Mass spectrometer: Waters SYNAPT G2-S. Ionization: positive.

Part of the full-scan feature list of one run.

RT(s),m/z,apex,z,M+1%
218,136.062,1.6e2,-,-
218,140.003,2.9e2,-,-
219,214.950,1.7e2,-,-
219,157.041,1.3e2,-,-
220,219.055,1.6e2,-,-
220,240.985,2.4e2,-,-
220,197.127,2.0e2,-,-
220,170.128,1.9e2,-,-
220,122.059,1.6e2,-,-
220,210.110,1.9e2,-,-
221,338.962,1.7e2,-,-
221,102.967,1.7e2,-,-
221,172.943,2.2e2,-,-
221,126.021,2.1e2,-,-
221,101.008,1.3e2,-,-
221,428.032,3.6e2,-,-
221,214.956,1.4e2,-,-
221,145.098,1.3e2,-,-
222,136.062,3.2e2,-,-
222,125.025,1.6e2,-,-
222,187.143,1.6e2,-,-
222,338.966,1.2e2,-,-
222,136.930,2.3e2,-,-
222,195.121,1.5e2,-,-
222,161.095,1.4e2,-,-
222,197.128,2.1e2,-,-
222,159.058,1.6e2,-,-
223,240.983,1.6e2,-,-
223,130.932,1.7e2,-,-
223,142.033,2.0e2,-,-
224,172.943,2.0e2,-,-
224,220.967,1.3e2,-,-
224,170.095,2.5e2,-,-
225,157.973,1.7e2,-,-
225,384.561,2.1e2,-,-
225,301.072,1.3e2,-,-
225,150.112,3.2e2,-,-
225,102.968,1.6e2,-,-
225,240.986,2.5e2,-,-
226,140.001,4.3e2,-,-
226,149.022,2.4e2,-,-
226,150.110,2.8e2,-,-
226,157.042,2.4e2,-,-
226,83.999,1.2e2,-,-
226,111.091,2.8e2,-,-
226,198.975,1.5e2,-,-
227,136.061,3.9e2,-,-
227,194.118,2.6e2,-,-
227,177.126,1.9e2,-,-
227,126.021,1.9e2,-,-
227,171.149,2.2e2,-,-
227,403.533,1.7e2,-,-
227,122.059,1.6e2,-,-
227,170.126,2.1e2,-,-
227,197.126,2.0e2,-,-
227,159.057,1.6e2,-,-
227,125.024,1.4e2,-,-
228,183.113,2.8e2,-,-
228,171.146,2.6e2,-,-
228,150.112,3.6e2,-,-
228,158.013,2.2e2,-,-
229,145.096,1.3e2,-,-
231,102.967,2.3e2,-,-
231,128.953,2.1e2,-,-
231,99.978,1.9e2,-,-
231,242.984,1.3e2,-,-
231,161.095,1.8e2,-,-
231,83.999,1.5e2,-,-
231,142.033,1.2e2,-,-
232,172.942,1.9e2,-,-
232,187.142,1.7e2,-,-
232,428.036,3.3e2,-,-
232,384.561,2.8e2,-,-
232,338.964,1.5e2,-,-
232,125.025,2.2e2,-,-
232,101.008,1.7e2,-,-
233,240.984,3.1e2,-,-
233,768.119,2.6e2,-,-
233,126.021,1.3e2,-,-
234,140.001,4.5e2,-,-
234,102.968,1.8e2,-,-
234,338.964,2.8e2,-,-
235,136.060,3.5e2,-,-
235,132.102,1.5e2,-,-
235,142.035,1.5e2,-,-
235,177.125,1.7e2,-,-
235,197.126,1.4e2,-,-
235,149.022,3.0e2,-,-
236,384.563,4.1e2,-,-
236,183.111,2.5e2,-,-
236,301.073,1.3e2,-,-
236,143.019,1.2e2,-,-
236,507.998,1.4e2,-,-
237,214.953,2.8e2,-,-
237,158.010,1.7e2,-,-
237,187.142,2.3e2,-,-
237,172.942,2.2e2,-,-
237,240.983,2.1e2,-,-
237,129.101,1.4e2,-,-
237,170.127,3.5e2,-,-
238,183.112,2.5e2,-,-
239,384.558,1.6e2,-,-
239,149.022,2.9e2,-,-
239,159.057,1.7e2,-,-
239,126.021,2.5e2,-,-
239,384.564,2.4e2,-,-
239,104.992,2.0e2,-,-
239,177.126,1.3e2,-,-
240,428.032,5.6e2,-,-
240,768.109,3.0e2,-,-
240,240.986,2.3e2,-,-
240,296.953,1.9e2,-,-
241,136.061,3.1e2,-,-
241,128.952,2.2e2,-,-
241,508.002,1.3e2,-,-
241,170.129,2.9e2,-,-
241,130.932,1.8e2,-,-
241,210.110,1.8e2,-,-
241,101.007,1.2e2,-,-
242,111.091,3.0e2,-,-
242,161.095,1.8e2,-,-
243,140.001,4.6e2,-,-
243,214.952,3.1e2,-,-
243,157.042,1.8e2,-,-
243,158.011,1.7e2,-,-
244,170.126,2.4e2,-,-
244,403.533,1.8e2,-,-
244,219.054,1.6e2,-,-
244,187.126,2.1e2,-,-
244,122.058,1.6e2,-,-
245,125.025,1.7e2,-,-
245,187.140,1.3e2,-,-
245,84.995,1.7e2,-,-
245,262.982,1.2e2,-,-
245,280.100,3.4e2,-,-
245,142.036,2.2e2,-,-
246,197.127,1.9e2,-,-
246,83.999,1.5e2,-,-
246,111.091,3.9e2,-,-
246,152.056,1.6e2,-,-
246,413.264,1.3e2,-,-
246,428.036,4.4e2,-,-
246,161.095,1.8e2,-,-
246,187.143,2.2e2,-,-
246,129.101,1.6e2,-,-
246,261.121,1.4e2,-,-
247,150.113,2.5e2,-,-
247,214.953,3.5e2,-,-
247,170.129,2.5e2,-,-
247,136.931,2.2e2,-,-
247,338.964,1.7e2,-,-
247,149.023,3.0e2,-,-
247,159.056,1.5e2,-,-
247,113.951,1.4e2,-,-
247,507.997,1.3e2,-,-
247,140.001,3.6e2,-,-
248,210.111,1.5e2,-,-
248,187.141,1.4e2,-,-
248,183.111,2.6e2,-,-
248,428.035,3.8e2,-,-
248,170.126,2.4e2,-,-
248,768.115,2.8e2,-,-
248,240.983,2.2e2,-,-
248,281.095,1.5e2,-,-
248,219.058,1.7e2,-,-
249,194.116,5.6e2,-,-
250,769.107,1.4e2,-,-
250,128.954,2.4e2,-,-
250,384.562,2.4e2,-,-
250,171.148,2.5e2,-,-
250,142.035,1.8e2,-,-
250,177.126,1.6e2,-,-
250,768.104,2.5e2,-,-
251,240.986,2.0e2,-,-
251,199.179,2.0e2,-,-
251,157.044,2.0e2,-,-
251,122.059,1.5e2,-,-
251,128.952,2.1e2,-,-
251,170.095,1.9e2,-,-
251,170.128,2.2e2,-,-
251,767.113,2.1e2,-,-
251,261.125,2.0e2,-,-
251,130.932,1.3e2,-,-
251,194.119,3.3e2,-,-
251,142.033,1.5e2,-,-
252,767.611,2.9e2,2,91
252,99.979,1.6e2,-,-
252,214.952,3.8e2,-,-
252,125.024,2.4e2,-,-
252,338.966,1.8e2,-,-
252,365.102,1.3e2,-,-
252,126.022,3.1e2,-,-
252,158.010,1.8e2,-,-
253,136.061,3.5e2,-,-
253,281.096,2.0e2,-,-
254,170.094,1.7e2,-,-
254,157.041,1.5e2,-,-
254,778.092,1.6e2,-,-
254,197.126,2.0e2,-,-
256,171.148,2.7e2,-,-
256,240.984,2.6e2,-,-
256,508.000,1.7e2,-,-
256,219.055,1.5e2,-,-
257,177.127,2.1e2,-,-
257,187.143,2.2e2,-,-
257,154.975,1.3e2,-,-
257,384.561,3.3e2,-,-
257,428.032,5.4e2,-,-
257,170.127,2.6e2,-,-
257,768.095,2.6e2,-,-
257,149.024,3.3e2,-,-
257,767.108,3.5e2,-,-
258,240.984,1.9e2,-,-
258,199.178,1.5e2,-,-
258,84.995,1.5e2,-,-
258,172.942,3.8e2,-,-
259,198.974,1.6e2,-,-
259,128.952,3.0e2,-,-
259,125.024,2.3e2,-,-
259,172.944,1.6e2,-,-
259,99.979,1.5e2,-,-
260,768.111,2.5e2,-,-
260,158.010,1.4e2,-,-
260,767.616,1.5e2,-,-
261,150.111,3.3e2,-,-
261,142.033,1.9e2,-,-
261,507.999,1.7e2,-,-
261,210.108,1.3e2,-,-
261,296.952,1.3e2,-,-
262,136.062,4.3e2,-,-
262,187.145,1.5e2,-,-
262,183.112,3.9e2,-,-
262,172.942,2.4e2,-,-
263,256.965,5.5e2,-,-
263,214.951,3.3e2,-,-
263,161.095,2.1e2,-,-
263,384.565,2.2e2,-,-
264,214.954,2.0e2,-,-
264,140.001,5.0e2,-,-
264,132.101,1.6e2,-,-
265,82.997,4.8e2,-,-
265,159.057,1.5e2,-,-
265,171.148,2.4e2,-,-
265,197.126,2.2e2,-,-
265,195.120,1.9e2,-,-
266,384.563,1.8e2,-,-
266,136.930,1.4e2,-,-
266,125.025,2.0e2,-,-
266,152.056,1.3e2,-,-
266,101.008,1.6e2,-,-
267,240.985,3.2e2,-,-
267,111.091,3.6e2,-,-
267,187.142,1.9e2,-,-
267,197.126,1.8e2,-,-
267,219.054,1.6e2,-,-
267,130.933,1.2e2,-,-
267,102.968,2.1e2,-,-
267,338.965,1.9e2,-,-
267,158.011,1.6e2,-,-
267,122.060,1.5e2,-,-
267,157.974,1.3e2,-,-
267,154.976,1.2e2,-,-
267,170.128,2.4e2,-,-
267,767.104,2.0e2,-,-
269,507.997,1.8e2,-,-
269,261.127,1.2e2,-,-
269,240.982,1.9e2,-,-
269,433.579,1.2e2,-,-
269,177.126,1.8e2,-,-
269,428.025,1.6e2,-,-
269,161.095,1.2e2,-,-
270,116.986,1.2e2,-,-
270,384.557,2.5e2,-,-
270,301.072,1.7e2,-,-
270,149.022,3.1e2,-,-
270,101.008,2.7e2,-,-
270,140.001,4.2e2,-,-
270,727.121,1.3e2,-,-
270,150.111,3.2e2,-,-
270,126.021,2.1e2,-,-
270,128.952,2.0e2,-,-
270,159.057,1.4e2,-,-
271,214.951,2.3e2,-,-
271,197.125,1.2e2,-,-
271,261.123,1.3e2,-,-
272,219.057,1.5e2,-,-
272,84.995,1.3e2,-,-
272,126.077,1.2e2,-,-
272,82.997,4.3e2,-,-
272,157.042,2.2e2,-,-
272,170.127,3.1e2,-,-
272,508.002,2.0e2,-,-
272,768.111,2.0e2,-,-
273,104.992,1.2e2,-,-
273,767.107,2.4e2,-,-
273,171.147,2.1e2,-,-
273,428.034,3.6e2,-,-
273,172.942,2.2e2,-,-
273,142.033,2.0e2,-,-
273,187.142,2.2e2,-,-
273,170.130,1.5e2,-,-
274,136.061,4.6e2,-,-
274,136.932,1.5e2,-,-
275,384.560,2.6e2,-,-
275,161.095,1.7e2,-,-
275,301.073,1.2e2,-,-
275,136.927,1.7e2,-,-
275,210.111,1.3e2,-,-
275,260.954,1.3e2,-,-
276,426.575,1.6e2,-,-
276,219.055,1.5e2,-,-
276,183.110,2.3e2,-,-
276,426.567,1.9e2,-,-
276,157.041,1.2e2,-,-
276,217.103,2.5e2,-,-
276,767.100,1.9e2,-,-
277,767.112,2.8e2,-,-
277,240.986,2.9e2,-,-
277,102.968,2.4e2,-,-
277,768.110,2.3e2,-,-
277,158.011,2.1e2,-,-
278,159.058,2.0e2,-,-
278,101.007,1.3e2,-,-
278,125.025,2.2e2,-,-
278,170.128,3.0e2,-,-
278,195.119,1.7e2,-,-
278,99.978,1.8e2,-,-
278,157.973,1.5e2,-,-
278,338.965,2.2e2,-,-
279,214.951,4.4e2,-,-
279,161.095,1.8e2,-,-
279,219.052,1.4e2,-,-
279,159.057,1.9e2,-,-
280,136.061,3.2e2,-,-
280,128.953,2.6e2,-,-
280,195.120,1.5e2,-,-
280,688.146,1.5e2,-,-
280,105.033,1.3e2,-,-
282,170.096,1.5e2,-,-
282,140.001,4.9e2,-,-
283,99.979,2.3e2,-,-
283,428.033,4.2e2,-,-
283,170.127,2.5e2,-,-
283,172.943,3.0e2,-,-
283,132.101,1.4e2,-,-
283,136.061,3.5e2,-,-
283,104.992,1.6e2,-,-
283,170.093,1.5e2,-,-
283,767.105,1.5e2,-,-
283,507.996,1.3e2,-,-
284,426.572,1.2e2,-,-
284,142.034,1.7e2,-,-
284,553.595,3.9e2,2,44
284,149.022,2.8e2,-,-
284,128.953,2.0e2,-,-
284,240.984,2.3e2,-,-
285,157.973,1.6e2,-,-
285,281.096,1.2e2,-,-
285,102.968,2.4e2,-,-
286,767.107,1.6e2,-,-
286,195.120,1.3e2,-,-
286,338.963,1.9e2,-,-
286,187.126,1.5e2,-,-
286,428.031,5.0e2,-,-
286,183.111,3.7e2,-,-
286,125.024,2.4e2,-,-
286,155.974,1.2e2,-,-
286,111.091,3.5e2,-,-
286,130.933,1.2e2,-,-
286,150.113,2.4e2,-,-
286,172.943,1.6e2,-,-
287,99.979,1.9e2,-,-
287,170.096,1.5e2,-,-
287,128.953,2.0e2,-,-
287,211.140,1.2e2,-,-
287,139.122,1.9e2,-,-
287,142.036,1.2e2,-,-
287,219.055,1.5e2,-,-
287,688.148,1.3e2,-,-
288,157.041,2.1e2,-,-
288,157.973,1.7e2,-,-
288,170.128,2.2e2,-,-
288,136.930,2.2e2,-,-
288,199.179,1.9e2,-,-
288,338.968,1.6e2,-,-
289,228.118,1.9e2,-,-
289,183.112,3.5e2,-,-
289,139.050,1.6e2,-,-
289,159.057,1.2e2,-,-
289,149.023,2.5e2,-,-
289,217.102,3.2e2,-,-
289,241.986,1.4e2,-,-
290,240.987,1.4e2,-,-
290,219.054,1.8e2,-,-
290,217.105,2.6e2,-,-
290,212.934,1.3e2,-,-
290,139.122,1.4e2,-,-
290,687.144,1.2e2,-,-
290,171.148,2.9e2,-,-
291,768.109,2.1e2,-,-
